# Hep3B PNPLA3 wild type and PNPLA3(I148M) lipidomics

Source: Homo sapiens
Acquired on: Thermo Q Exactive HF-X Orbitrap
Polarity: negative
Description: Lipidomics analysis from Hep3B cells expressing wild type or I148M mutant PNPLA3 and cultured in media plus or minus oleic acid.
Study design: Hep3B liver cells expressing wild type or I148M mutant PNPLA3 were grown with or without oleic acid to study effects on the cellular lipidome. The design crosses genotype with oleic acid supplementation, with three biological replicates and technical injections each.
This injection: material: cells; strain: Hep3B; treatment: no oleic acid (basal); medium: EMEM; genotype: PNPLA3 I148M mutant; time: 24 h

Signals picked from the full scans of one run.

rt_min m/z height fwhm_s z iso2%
22.20 742.633 4.0e4 22 - -
22.21 769.571 4.9e4 11 - -
22.21 811.582 4.2e4 14 - -
22.23 640.911 4.7e4 37 - -
22.24 295.951 5.6e4 34 - -
22.26 224.880 9.9e4 6 - -
22.26 426.404 7.7e4 12 - -
22.26 569.495 4.1e4 28 - -
22.26 242.995 4.1e4 9 - -
22.26 803.823 3.9e4 16 1 -
22.27 241.996 1.1e5 4 - -
22.27 582.880 5.0e4 25 - -
22.27 460.943 4.2e4 19 - -
22.29 646.857 5.4e4 29 - -
22.33 226.963 4.1e4 11 - -
22.33 297.059 4.0e4 41 - -
22.36 248.889 1.3e5 16 - -
22.36 436.949 1.1e5 76 - -
22.36 248.980 6.2e4 17 - -
22.37 578.869 8.4e4 21 - -
22.37 606.947 7.8e4 53 - -
22.37 308.916 5.5e4 16 - -
22.39 244.901 2.1e5 194 - -
22.39 468.896 1.0e5 19 - -
22.39 249.036 9.9e4 15 - -
22.39 510.881 9.8e4 19 - -
22.39 248.969 5.7e4 19 - -
22.39 317.951 5.2e4 19 - -
22.39 624.869 4.0e4 19 - -
22.40 442.894 1.4e5 19 - -
22.40 248.885 1.0e5 26 - -
22.40 214.344 7.0e4 19 - -
22.40 528.931 4.1e4 44 - -
22.42 280.898 7.2e4 19 - -
22.42 674.935 6.8e4 87 - -
22.42 216.981 6.2e4 22 - -
22.42 214.349 5.8e4 21 - -
22.42 359.071 5.1e4 17 - -
22.43 226.965 4.8e4 27 - -
22.43 770.961 4.0e4 41 - -
22.48 249.028 6.4e4 11 - -
22.51 546.926 4.9e4 14 - -
22.51 248.985 3.9e4 16 - -
22.55 248.884 5.2e4 4 - -
22.61 582.531 6.6e4 25 - -
22.76 248.891 7.1e4 5 - -
22.78 817.838 4.6e4 18 1 -
22.81 248.885 6.7e4 6 - -
22.81 226.965 4.6e4 14 - -
22.81 248.969 4.1e4 24 - -
22.81 299.980 4.0e4 57 - -
22.82 471.387 4.2e4 194 - -
22.84 214.343 4.5e4 10 - -
22.90 214.347 5.8e4 12 - -
23.04 703.591 5.2e4 38 - -
23.05 717.611 4.8e4 127 - -
23.05 841.627 3.9e4 27 - -
23.07 226.965 4.8e4 14 - -
23.08 770.574 5.1e4 31 - -
23.10 740.848 4.0e4 113 - -
23.13 843.593 1.7e5 22 - -
23.13 799.610 9.2e4 25 - -
23.13 1095.853 7.6e4 22 - -
23.13 778.638 4.5e4 20 - -
23.13 315.254 4.3e4 232 - -
23.13 1017.837 4.0e4 50 1 -
23.14 811.582 8.3e4 24 1 -
23.14 696.658 4.2e4 22 - -
23.16 815.604 1.2e5 31 - -
23.16 214.345 6.2e4 18 - -
23.22 798.606 2.9e5 31 - -
23.22 844.595 1.2e5 22 - -
23.22 226.965 4.2e4 6 - -
23.24 541.465 5.1e4 70 - -
23.24 229.108 4.1e4 34 - -
23.24 751.717 4.0e4 86 - -
23.25 781.608 4.3e4 21 - -
23.27 514.455 4.9e4 120 - -
23.27 497.440 4.6e4 151 - -
23.29 845.598 4.5e4 20 - -
23.30 462.323 6.8e4 120 - -
23.30 723.686 6.4e4 19 - -
23.32 299.259 4.0e4 18 - -
23.33 817.838 5.5e4 13 - -
23.33 499.418 4.4e4 155 - -
23.35 1027.866 3.1e5 194 - -
23.35 483.442 1.1e5 33 1 -
23.35 714.624 1.0e5 121 - -
23.35 248.948 9.1e4 10 - -
23.35 204.970 7.4e4 11 - -
23.35 511.473 6.6e4 13 1 -
23.35 203.928 6.4e4 9 - -
23.35 587.472 6.0e4 14 - -
23.35 636.639 5.5e4 11 - -
23.35 615.503 5.2e4 31 - -
23.35 465.431 4.3e4 46 - -
23.35 803.823 3.9e4 24 1 -
23.36 509.494 3.6e5 14 1 -
23.36 439.416 3.2e5 111 1 -
23.36 425.400 2.8e5 122 1 -
23.36 523.510 2.4e5 27 1 -
23.36 397.369 1.9e5 124 1 -
23.36 551.541 1.9e5 17 1 -
23.36 565.557 1.8e5 32 1 -
23.36 241.996 1.5e5 6 - -
23.36 411.384 1.5e5 150 1 -
23.36 579.573 1.4e5 8 1 -
23.36 455.411 1.1e5 26 1 -
23.36 649.650 9.9e4 13 1 -
23.36 248.888 9.1e4 11 - -
23.36 498.153 8.9e4 7 - -
23.36 594.591 7.2e4 7 - -
23.36 582.880 6.7e4 9 - -
23.36 383.353 6.4e4 77 - -
23.36 486.997 6.0e4 10 - -
23.36 280.898 5.6e4 6 - -
23.36 369.337 5.5e4 23 - -
23.36 758.650 5.1e4 115 - -
23.36 469.426 5.0e4 12 - -
23.36 493.463 4.4e4 12 - -
23.36 469.913 4.4e4 27 - -
23.36 790.811 4.2e4 15 - -
23.36 608.607 4.2e4 15 - -
23.36 595.568 4.2e4 11 - -
23.36 521.494 4.1e4 30 - -
23.36 627.594 4.0e4 8 - -
23.36 678.685 3.9e4 12 - -
23.38 495.478 2.9e5 122 1 -
23.38 537.525 2.8e5 18 1 -
23.38 727.600 1.1e5 150 - -
23.38 621.620 1.1e5 15 1 -
23.38 249.031 8.0e4 10 - -
23.38 296.893 8.0e4 8 - -
23.38 525.471 5.1e4 48 - -
23.38 569.495 4.8e4 14 - -
23.38 359.071 4.6e4 11 - -
23.38 245.984 4.6e4 32 - -
23.38 567.536 4.4e4 13 - -
23.38 804.576 4.2e4 39 - -
23.38 248.980 3.9e4 20 - -
23.39 248.885 7.1e4 6 - -
23.41 572.925 6.6e4 53 - -
23.41 714.844 4.4e4 70 - -
23.42 226.966 6.4e4 26 - -
23.45 667.625 1.1e5 98 - -
23.47 249.035 5.0e4 36 - -
23.47 779.748 4.0e4 52 - -
23.48 761.605 6.1e4 107 - -
23.62 696.658 4.7e4 94 - -
23.64 248.890 4.8e4 31 - -
23.65 248.972 2.1e5 51 - -
23.65 681.616 5.6e4 78 - -
23.68 553.502 5.3e4 62 - -
23.68 599.508 4.4e4 79 - -
23.68 688.957 3.9e4 60 - -
23.70 1012.875 8.1e4 112 - -
23.70 625.578 4.8e4 68 - -
23.71 248.948 4.4e4 6 - -
23.76 732.625 5.6e4 78 - -
23.87 751.717 4.9e4 81 - -
23.88 737.580 1.2e5 152 - -
23.88 513.434 5.2e4 110 - -
23.90 610.562 8.4e4 131 - -
23.91 584.534 1.4e5 154 - -
23.91 214.344 4.3e4 8 - -
23.93 612.565 1.0e5 135 1 -
23.93 659.454 4.0e4 59 - -
23.96 778.638 5.6e4 36 - -
23.96 585.535 4.1e4 25 - -
23.99 701.584 3.2e5 152 - -
23.99 485.420 1.4e5 156 - -
23.99 541.485 1.2e5 155 1 -
23.99 569.516 8.5e4 105 - -
23.99 668.627 6.2e4 148 - -
23.99 1007.897 5.1e4 126 - -
23.99 723.627 4.4e4 66 - -
24.00 583.531 3.1e5 157 - -
24.00 248.972 2.2e5 9 - -
24.00 710.650 1.4e5 155 - -
24.00 471.404 7.9e4 97 - -
24.00 557.502 4.9e4 26 - -
24.00 691.698 4.8e4 17 - -
24.02 742.923 4.0e4 129 - -
24.04 728.603 6.0e4 15 - -
24.04 242.994 4.5e4 62 - -
24.04 299.980 4.4e4 12 - -
24.04 804.576 4.1e4 14 - -
24.05 499.436 3.6e5 186 - -
24.05 747.617 3.3e5 193 1 -
24.05 709.647 2.8e5 152 - -
24.05 685.589 7.1e4 92 1 -
24.05 249.035 6.8e4 11 - -
24.05 486.423 5.6e4 61 - -
24.05 329.233 5.0e4 71 - -
24.07 1011.871 1.0e5 129 - -
24.07 214.348 7.6e4 78 - -
24.07 465.431 4.2e4 34 - -
24.11 248.972 1.9e5 7 - -
24.11 597.546 6.1e4 39 - -
24.16 1096.857 7.4e4 13 1 -
